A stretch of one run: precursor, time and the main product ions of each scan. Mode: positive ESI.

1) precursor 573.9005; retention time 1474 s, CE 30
m/z 57.874 → 202, 58.611 → 198, 64.588 → 177, 84.726 → 180, 91.591 → 999, 112.973 → 222, 163.600 → 231, 192.967 → 259

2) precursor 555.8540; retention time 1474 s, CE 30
m/z 71.082 → 362, 86.121 → 385, 153.160 → 395, 217.211 → 454, 240.089 → 416, 293.700 → 478, 373.301 → 494, 422.806 → 999, 485.811 → 494, 539.044 → 559

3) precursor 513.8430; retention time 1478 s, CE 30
m/z 128.167 → 982, 202.217 → 999, 295.742 → 832, 426.802 → 908

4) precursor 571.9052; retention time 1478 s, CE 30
m/z 50.039 → 659, 125.847 → 864, 172.042 → 932, 294.162 → 954, 463.198 → 988, 511.230 → 999

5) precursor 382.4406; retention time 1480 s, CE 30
m/z 51.073 → 30, 90.978 → 32, 122.925 → 59, 236.108 → 39, 320.396 → 39, 382.441 → 999

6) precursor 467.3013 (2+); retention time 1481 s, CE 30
m/z 73.029 → 129, 80.055 → 159, 89.061 → 999, 91.593 → 170, 102.068 → 117, 133.086 → 720, 177.113 → 364, 616.504 → 79, 864.117 → 79, 903.463 → 84

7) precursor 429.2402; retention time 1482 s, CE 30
m/z 85.112 → 737, 128.895 → 736, 327.081 → 999, 404.978 → 914

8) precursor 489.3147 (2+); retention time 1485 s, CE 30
m/z 87.045 → 147, 89.061 → 999, 91.589 → 228, 91.595 → 372, 102.068 → 183, 122.925 → 225, 133.086 → 870, 177.113 → 277, 290.502 → 132, 729.179 → 143

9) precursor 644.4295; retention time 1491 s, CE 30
m/z 57.071 → 459, 62.012 → 521, 85.029 → 999, 85.102 → 605, 308.243 → 784, 393.351 → 891, 411.365 → 762, 585.499 → 711, 627.398 → 830, 630.271 → 788

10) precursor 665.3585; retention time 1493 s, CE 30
m/z 56.969 → 799, 84.099 → 797, 92.883 → 822, 105.965 → 881, 109.136 → 836, 125.027 → 872, 144.029 → 986, 155.881 → 834, 401.439 → 999

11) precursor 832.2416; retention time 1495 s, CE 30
m/z 84.041 → 400, 91.058 → 500, 239.094 → 854, 285.010 → 694, 355.071 → 999, 418.995 → 642, 494.192 → 478, 661.602 → 509, 688.138 → 597, 717.411 → 487

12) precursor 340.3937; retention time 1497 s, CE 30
m/z 71.086 → 18, 99.981 → 19, 122.925 → 42, 137.976 → 23, 160.105 → 21, 221.187 → 21, 254.950 → 28, 294.242 → 26, 303.107 → 23, 340.394 → 999

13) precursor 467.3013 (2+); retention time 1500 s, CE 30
m/z 73.029 → 158, 80.055 → 172, 87.045 → 177, 89.061 → 998, 91.591 → 213, 102.068 → 122, 124.081 → 130, 133.086 → 999, 177.112 → 363, 199.125 → 88

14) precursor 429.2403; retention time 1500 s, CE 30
m/z 70.861 → 303, 80.949 → 366, 89.368 → 310, 91.590 → 999, 91.596 → 675, 127.612 → 359, 145.220 → 409, 204.502 → 403, 229.125 → 456

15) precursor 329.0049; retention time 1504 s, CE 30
m/z 98.985 → 999, 159.042 → 63, 174.993 → 85, 176.989 → 31, 264.874 → 32, 282.884 → 37

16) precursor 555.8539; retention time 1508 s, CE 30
m/z 52.944 → 649, 89.060 → 754, 151.949 → 761, 164.174 → 905, 283.821 → 819, 319.887 → 999, 440.355 → 996

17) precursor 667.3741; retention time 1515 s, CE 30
m/z 58.064 → 103, 68.922 → 82, 96.910 → 87, 631.399 → 236, 667.376 → 999

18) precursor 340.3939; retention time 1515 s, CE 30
m/z 57.076 → 57, 60.946 → 55, 93.062 → 68, 122.925 → 118, 182.161 → 74, 204.966 → 80, 210.195 → 65, 321.849 → 68, 338.219 → 84, 340.395 → 999

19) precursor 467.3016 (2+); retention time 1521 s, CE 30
m/z 80.055 → 108, 87.045 → 80, 89.061 → 999, 91.590 → 81, 91.595 → 144, 102.068 → 125, 133.086 → 783, 177.112 → 285, 578.650 → 84, 620.148 → 76

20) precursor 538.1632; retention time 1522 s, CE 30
m/z 91.058 → 349, 149.045 → 140, 167.056 → 591, 169.052 → 194, 223.063 → 175, 299.062 → 999, 300.062 → 669, 301.059 → 597, 302.060 → 141, 417.038 → 200

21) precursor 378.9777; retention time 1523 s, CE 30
m/z 56.003 → 400, 251.047 → 682, 278.927 → 795, 294.076 → 527, 296.936 → 999, 308.665 → 586

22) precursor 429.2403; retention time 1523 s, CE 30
m/z 161.136 → 999, 277.234 → 957, 315.355 → 935, 408.241 → 909

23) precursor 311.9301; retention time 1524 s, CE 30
m/z 58.065 → 464, 91.055 → 714, 96.923 → 654, 98.985 → 665, 103.861 → 491, 106.952 → 643, 149.024 → 999, 248.902 → 889, 251.047 → 584, 266.910 → 696

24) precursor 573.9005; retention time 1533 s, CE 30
m/z 54.397 → 201, 55.707 → 231, 62.452 → 248, 77.557 → 216, 91.589 → 937, 91.596 → 999, 212.687 → 266, 225.335 → 259, 320.403 → 251, 447.031 → 317

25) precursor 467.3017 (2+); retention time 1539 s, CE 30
m/z 73.029 → 92, 80.056 → 90, 87.045 → 138, 89.061 → 999, 91.595 → 247, 124.081 → 95, 133.086 → 721, 146.093 → 96, 155.099 → 118, 177.113 → 281

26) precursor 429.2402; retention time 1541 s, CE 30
m/z 78.830 → 216, 91.593 → 999, 109.607 → 255, 121.062 → 205, 319.472 → 287

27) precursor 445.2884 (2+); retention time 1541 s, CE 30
m/z 73.029 → 126, 80.055 → 193, 87.045 → 126, 89.060 → 999, 91.594 → 207, 133.086 → 829, 177.112 → 313, 203.128 → 132, 221.138 → 116, 359.029 → 145

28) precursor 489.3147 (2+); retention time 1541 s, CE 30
m/z 89.061 → 999, 91.593 → 455, 102.068 → 135, 124.081 → 136, 133.086 → 837, 177.113 → 433, 290.326 → 131, 327.253 → 554, 328.256 → 234, 979.021 → 142

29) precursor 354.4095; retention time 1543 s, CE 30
m/z 51.948 → 32, 68.890 → 37, 95.110 → 37, 122.925 → 83, 312.326 → 98, 313.330 → 64, 326.284 → 45, 354.410 → 999

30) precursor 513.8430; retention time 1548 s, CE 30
m/z 53.022 → 701, 141.074 → 824, 258.325 → 962, 375.213 → 917, 378.657 → 806, 473.112 → 999

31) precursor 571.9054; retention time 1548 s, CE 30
m/z 66.024 → 692, 100.862 → 822, 323.946 → 999, 418.146 → 939, 424.478 → 997

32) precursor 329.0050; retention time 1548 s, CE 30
m/z 98.985 → 999, 116.995 → 34, 159.042 → 41, 174.992 → 86, 176.990 → 37, 184.970 → 24, 264.871 → 29, 282.885 → 38, 312.327 → 29

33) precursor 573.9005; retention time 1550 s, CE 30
m/z 55.004 → 350, 64.908 → 345, 189.170 → 459, 206.794 → 502, 263.033 → 426, 426.799 → 999

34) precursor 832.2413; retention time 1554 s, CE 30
m/z 89.100 → 679, 91.058 → 866, 106.104 → 569, 112.891 → 632, 239.094 → 999, 299.061 → 994, 425.058 → 589, 483.333 → 622, 657.651 → 662

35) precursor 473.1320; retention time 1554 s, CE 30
m/z 97.920 → 516, 112.028 → 524, 122.925 → 999, 151.950 → 622, 170.007 → 569, 197.807 → 507

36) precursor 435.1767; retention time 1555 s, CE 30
m/z 57.034 → 418, 62.009 → 266, 75.045 → 559, 93.055 → 999, 132.045 → 719, 164.909 → 284, 246.176 → 310

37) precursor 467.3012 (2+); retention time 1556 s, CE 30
m/z 80.055 → 133, 89.061 → 999, 91.595 → 223, 102.068 → 161, 133.086 → 804, 155.100 → 84, 177.112 → 235, 573.357 → 89, 786.212 → 89, 795.618 → 87

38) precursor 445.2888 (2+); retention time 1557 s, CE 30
m/z 80.055 → 125, 87.045 → 109, 89.061 → 999, 91.595 → 215, 124.081 → 147, 133.087 → 856, 155.099 → 135, 177.113 → 283, 203.129 → 109, 359.029 → 107

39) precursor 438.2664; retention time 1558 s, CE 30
m/z 51.943 → 64, 53.893 → 58, 132.108 → 74, 393.156 → 85, 408.256 → 144, 410.271 → 999, 411.276 → 300

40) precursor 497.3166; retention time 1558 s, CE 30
m/z 102.024 → 69, 150.128 → 71, 229.259 → 68, 289.150 → 79, 336.290 → 76, 405.438 → 80, 409.268 → 166, 410.271 → 999, 411.278 → 261, 438.270 → 142

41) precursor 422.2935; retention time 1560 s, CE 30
m/z 89.060 → 999, 122.926 → 346, 127.112 → 449, 133.086 → 657, 149.024 → 388, 191.169 → 347, 251.050 → 376, 394.300 → 912, 395.306 → 356, 402.108 → 337

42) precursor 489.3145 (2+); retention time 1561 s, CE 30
m/z 73.029 → 114, 80.055 → 171, 87.045 → 95, 89.061 → 999, 91.591 → 300, 122.925 → 174, 133.086 → 710, 177.113 → 393, 360.323 → 179, 791.334 → 97

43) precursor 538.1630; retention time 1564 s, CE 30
m/z 91.058 → 426, 149.045 → 200, 167.056 → 653, 168.056 → 188, 299.062 → 999, 300.062 → 776, 301.061 → 732, 345.977 → 179, 346.974 → 263, 361.028 → 203

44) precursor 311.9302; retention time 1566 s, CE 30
m/z 91.055 → 999, 149.024 → 754, 248.901 → 473, 251.048 → 670, 266.913 → 504, 273.807 → 379, 288.071 → 370, 288.756 → 428

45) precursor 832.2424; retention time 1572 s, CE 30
m/z 91.058 → 915, 145.014 → 547, 167.056 → 781, 225.043 → 598, 239.094 → 839, 285.011 → 775, 299.063 → 964, 355.070 → 999, 359.031 → 681, 544.985 → 557

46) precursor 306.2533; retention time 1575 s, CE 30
m/z 69.071 → 411, 70.074 → 170, 71.050 → 23, 111.117 → 999, 112.121 → 864, 113.124 → 84, 199.170 → 33, 200.173 → 88

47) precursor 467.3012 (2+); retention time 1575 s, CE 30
m/z 73.029 → 142, 80.055 → 107, 89.061 → 999, 91.592 → 250, 122.925 → 90, 133.086 → 841, 155.099 → 101, 177.112 → 296, 477.003 → 98, 556.291 → 90

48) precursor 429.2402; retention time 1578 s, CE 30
m/z 75.226 → 258, 91.589 → 248, 91.594 → 999, 95.577 → 257, 100.427 → 259, 139.558 → 290, 287.257 → 310, 327.079 → 279

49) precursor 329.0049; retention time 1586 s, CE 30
m/z 98.985 → 999, 122.925 → 23, 159.042 → 70, 174.992 → 117, 176.989 → 37, 184.970 → 21, 224.277 → 22, 264.873 → 38, 282.885 → 24, 324.348 → 24

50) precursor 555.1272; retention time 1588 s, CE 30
m/z 89.060 → 177, 184.034 → 153, 260.066 → 180, 261.074 → 661, 262.080 → 999, 263.084 → 211, 293.047 → 250, 320.016 → 182, 460.185 → 189, 555.121 → 296

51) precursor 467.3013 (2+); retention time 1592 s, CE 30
m/z 80.056 → 136, 87.045 → 91, 89.060 → 999, 91.593 → 153, 102.068 → 97, 122.925 → 81, 124.081 → 79, 133.086 → 716, 177.111 → 332, 664.218 → 85

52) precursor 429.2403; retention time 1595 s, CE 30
m/z 66.885 → 480, 76.016 → 652, 91.591 → 999, 133.510 → 620, 133.810 → 625, 159.524 → 613, 166.649 → 626, 186.439 → 615, 189.491 → 620, 311.584 → 701

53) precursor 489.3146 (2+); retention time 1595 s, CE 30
m/z 79.056 → 126, 89.061 → 999, 91.591 → 504, 122.925 → 238, 133.086 → 944, 177.112 → 306, 203.677 → 139, 336.459 → 140, 666.246 → 145, 792.096 → 129

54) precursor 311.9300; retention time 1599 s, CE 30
m/z 50.081 → 453, 51.070 → 585, 91.055 → 999, 118.021 → 691, 248.901 → 616

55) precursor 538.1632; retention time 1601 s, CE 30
m/z 91.058 → 342, 167.056 → 697, 299.062 → 999, 300.062 → 759, 301.059 → 764, 423.804 → 566, 425.830 → 643, 443.838 → 371, 481.818 → 902, 482.817 → 329

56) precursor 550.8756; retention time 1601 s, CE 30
m/z 60.067 → 245, 92.068 → 239, 184.133 → 264, 200.200 → 259, 214.213 → 233, 252.755 → 345, 291.919 → 315, 315.851 → 262, 422.802 → 999, 479.995 → 337

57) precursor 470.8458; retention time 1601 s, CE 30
m/z 105.113 → 641, 122.925 → 999, 149.166 → 713, 332.374 → 836, 434.670 → 793

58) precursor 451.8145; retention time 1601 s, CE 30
m/z 57.034 → 208, 75.045 → 603, 93.056 → 999, 94.022 → 161, 117.852 → 158, 132.045 → 334, 148.864 → 155, 324.837 → 162, 343.130 → 338, 417.165 → 197

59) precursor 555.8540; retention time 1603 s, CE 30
m/z 78.964 → 797, 122.925 → 826, 200.106 → 883, 513.466 → 999

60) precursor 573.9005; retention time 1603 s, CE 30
m/z 126.926 → 412, 162.186 → 463, 228.151 → 491, 314.353 → 450, 318.793 → 999, 426.799 → 602

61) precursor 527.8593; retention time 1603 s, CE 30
m/z 62.049 → 764, 140.120 → 772, 262.980 → 914, 295.265 → 999

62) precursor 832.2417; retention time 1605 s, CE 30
m/z 91.058 → 552, 95.001 → 407, 167.056 → 617, 171.160 → 348, 239.096 → 496, 243.250 → 321, 299.062 → 999, 355.069 → 570, 449.173 → 308, 796.414 → 366

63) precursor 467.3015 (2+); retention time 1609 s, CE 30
m/z 73.029 → 110, 87.044 → 101, 89.060 → 999, 91.589 → 93, 91.594 → 159, 102.068 → 185, 133.086 → 823, 155.099 → 129, 177.112 → 190, 754.837 → 86

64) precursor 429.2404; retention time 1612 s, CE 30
m/z 153.045 → 802, 267.878 → 879, 276.783 → 889, 289.231 → 967, 360.713 → 999

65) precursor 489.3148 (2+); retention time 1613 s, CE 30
m/z 89.061 → 997, 91.593 → 458, 102.068 → 237, 122.924 → 186, 133.086 → 999, 177.112 → 303, 338.807 → 136, 340.799 → 695, 430.791 → 523, 693.404 → 147

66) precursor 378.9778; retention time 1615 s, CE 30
m/z 89.060 → 590, 112.940 → 262, 133.086 → 369, 251.049 → 307, 278.925 → 507, 283.096 → 302, 296.935 → 999, 375.773 → 280

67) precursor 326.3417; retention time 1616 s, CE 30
m/z 74.061 → 21, 98.985 → 999, 112.896 → 40, 116.995 → 27, 122.925 → 68, 159.042 → 51, 174.992 → 155, 326.342 → 574

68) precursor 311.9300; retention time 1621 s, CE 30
m/z 52.466 → 202, 54.687 → 215, 59.241 → 199, 71.723 → 261, 72.666 → 219, 91.055 → 634, 91.595 → 999, 115.931 → 280, 154.862 → 297, 241.567 → 273

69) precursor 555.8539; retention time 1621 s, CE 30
m/z 52.056 → 674, 81.905 → 999, 113.901 → 770, 120.101 → 786, 529.241 → 904

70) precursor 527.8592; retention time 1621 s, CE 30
m/z 63.654 → 275, 89.464 → 306, 91.594 → 999, 106.543 → 284, 111.459 → 288, 140.617 → 337, 170.586 → 318, 305.863 → 308, 391.059 → 363, 460.748 → 334

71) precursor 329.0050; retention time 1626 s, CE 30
m/z 98.985 → 999, 112.896 → 23, 116.995 → 20, 122.925 → 32, 159.043 → 59, 174.992 → 102, 176.990 → 54, 184.969 → 23

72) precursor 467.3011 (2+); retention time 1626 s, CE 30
m/z 73.029 → 94, 80.055 → 213, 89.061 → 999, 91.591 → 302, 91.597 → 127, 102.068 → 186, 122.925 → 125, 133.086 → 859, 177.112 → 367, 539.112 → 102

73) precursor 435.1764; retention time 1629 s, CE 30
m/z 70.897 → 260, 75.045 → 470, 93.055 → 999, 132.045 → 560, 279.027 → 271

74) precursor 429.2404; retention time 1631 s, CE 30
m/z 59.219 → 357, 64.219 → 290, 74.458 → 286, 78.737 → 297, 91.595 → 999, 119.755 → 324, 139.838 → 326, 145.238 → 305, 153.854 → 333, 293.009 → 424

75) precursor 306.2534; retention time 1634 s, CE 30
m/z 55.055 → 21, 69.071 → 390, 70.074 → 171, 71.050 → 27, 111.117 → 999, 112.121 → 839, 113.124 → 76, 199.169 → 29, 200.173 → 81

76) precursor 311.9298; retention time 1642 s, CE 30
m/z 91.054 → 617, 149.024 → 999, 248.901 → 462, 251.048 → 990

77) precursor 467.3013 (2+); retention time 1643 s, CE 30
m/z 73.029 → 115, 80.055 → 111, 87.045 → 115, 89.061 → 999, 91.592 → 318, 102.068 → 155, 133.086 → 814, 155.100 → 112, 177.113 → 274, 221.139 → 106

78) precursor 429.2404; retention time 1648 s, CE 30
m/z 75.033 → 572, 122.925 → 999, 150.926 → 666, 197.071 → 885, 246.200 → 647

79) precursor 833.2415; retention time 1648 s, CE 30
m/z 88.963 → 354, 91.058 → 999, 109.914 → 450, 215.060 → 443, 239.094 → 632, 299.062 → 826, 355.069 → 494, 382.765 → 470, 412.860 → 508, 432.178 → 465

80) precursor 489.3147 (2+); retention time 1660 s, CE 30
m/z 73.029 → 202, 87.045 → 235, 89.060 → 999, 91.590 → 279, 91.595 → 287, 102.068 → 186, 133.087 → 923, 177.112 → 439, 741.657 → 163, 963.579 → 176

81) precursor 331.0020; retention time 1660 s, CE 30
m/z 98.985 → 999, 159.042 → 60, 176.989 → 87, 223.064 → 70, 228.158 → 51, 248.901 → 55, 261.258 → 45, 264.948 → 46, 266.874 → 46, 266.911 → 44

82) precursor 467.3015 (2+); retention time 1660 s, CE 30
m/z 80.055 → 102, 87.045 → 173, 89.060 → 999, 91.590 → 126, 91.595 → 110, 102.068 → 127, 133.086 → 899, 134.090 → 79, 177.112 → 339, 239.148 → 78

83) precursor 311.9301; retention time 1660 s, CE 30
m/z 56.080 → 246, 91.055 → 999, 98.985 → 286, 102.039 → 281, 106.951 → 267, 107.891 → 305, 114.894 → 355, 149.024 → 374, 251.048 → 542

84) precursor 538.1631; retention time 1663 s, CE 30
m/z 91.058 → 330, 167.055 → 639, 169.053 → 276, 223.064 → 245, 299.062 → 980, 300.063 → 999, 301.060 → 886, 346.977 → 321, 360.027 → 200, 417.035 → 337

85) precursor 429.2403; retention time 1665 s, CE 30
m/z 88.935 → 664, 354.982 → 798, 374.954 → 999, 405.279 → 829

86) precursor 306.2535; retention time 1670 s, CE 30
m/z 69.071 → 371, 70.074 → 160, 71.050 → 26, 111.117 → 999, 112.121 → 829, 113.124 → 84, 199.170 → 31, 200.173 → 83

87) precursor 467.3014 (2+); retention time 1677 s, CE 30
m/z 73.029 → 116, 87.045 → 124, 89.061 → 999, 91.594 → 356, 122.925 → 108, 124.081 → 79, 133.086 → 700, 155.100 → 119, 177.112 → 340, 221.139 → 105

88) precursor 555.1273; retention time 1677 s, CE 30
m/z 52.005 → 118, 56.977 → 122, 187.862 → 155, 206.183 → 195, 261.073 → 999, 262.080 → 555, 310.082 → 224, 407.092 → 297, 477.081 → 484

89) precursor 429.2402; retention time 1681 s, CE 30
m/z 99.051 → 790, 252.143 → 969, 338.070 → 993, 410.322 → 999, 419.822 → 847

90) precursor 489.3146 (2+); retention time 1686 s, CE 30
m/z 81.064 → 134, 87.045 → 192, 89.061 → 999, 91.590 → 471, 91.596 → 375, 122.925 → 164, 133.086 → 636, 177.113 → 359, 187.174 → 131, 214.903 → 146

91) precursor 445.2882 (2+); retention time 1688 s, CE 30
m/z 80.055 → 111, 87.044 → 139, 89.061 → 999, 91.591 → 305, 91.597 → 159, 133.087 → 627, 177.113 → 303, 203.127 → 134, 356.693 → 99, 751.253 → 108

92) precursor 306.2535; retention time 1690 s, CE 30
m/z 69.071 → 370, 70.074 → 153, 71.050 → 23, 111.117 → 999, 112.121 → 828, 113.124 → 77, 199.170 → 33, 200.173 → 80, 201.177 → 21

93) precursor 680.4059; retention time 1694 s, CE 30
m/z 70.880 → 301, 85.029 → 999, 100.983 → 359, 118.993 → 357, 121.978 → 365, 203.860 → 347, 305.309 → 339, 334.056 → 379, 431.327 → 382

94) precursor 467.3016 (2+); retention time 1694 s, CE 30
m/z 73.029 → 103, 80.055 → 108, 87.045 → 110, 89.061 → 999, 91.590 → 116, 91.595 → 117, 102.068 → 115, 124.081 → 105, 133.086 → 742, 177.113 → 297

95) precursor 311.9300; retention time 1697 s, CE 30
m/z 91.055 → 999, 106.952 → 338, 112.896 → 362, 128.899 → 312, 149.024 → 788, 160.041 → 337, 251.045 → 408

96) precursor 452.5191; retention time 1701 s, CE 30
m/z 57.035 → 14, 58.038 → 13, 75.045 → 38, 93.055 → 115, 125.875 → 13, 132.045 → 18, 153.174 → 14, 343.128 → 22, 452.519 → 999

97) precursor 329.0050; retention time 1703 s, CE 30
m/z 98.985 → 999, 116.996 → 23, 159.042 → 52, 174.992 → 114, 176.989 → 32, 264.873 → 20, 282.885 → 23

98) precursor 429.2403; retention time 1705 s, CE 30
m/z 74.952 → 417, 91.591 → 999, 91.596 → 467, 137.694 → 442, 153.240 → 470, 159.497 → 416, 205.954 → 458, 229.345 → 577, 239.491 → 395, 346.549 → 509

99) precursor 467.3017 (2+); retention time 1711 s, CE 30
m/z 73.029 → 84, 87.045 → 129, 89.060 → 999, 91.595 → 161, 102.068 → 101, 133.086 → 775, 177.112 → 304, 334.145 → 76, 676.126 → 78, 786.130 → 75

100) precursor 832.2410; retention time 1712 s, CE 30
m/z 58.026 → 299, 91.058 → 410, 126.999 → 328, 167.055 → 341, 221.062 → 349, 239.095 → 999, 299.062 → 522, 355.072 → 467, 518.110 → 419, 796.714 → 459

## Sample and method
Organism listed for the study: Reticulitermes speratus
Acquired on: Q Exactive
Sample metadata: tissue: Queen food; organism: Reticulitermes speratus; isolate: QF_MT548
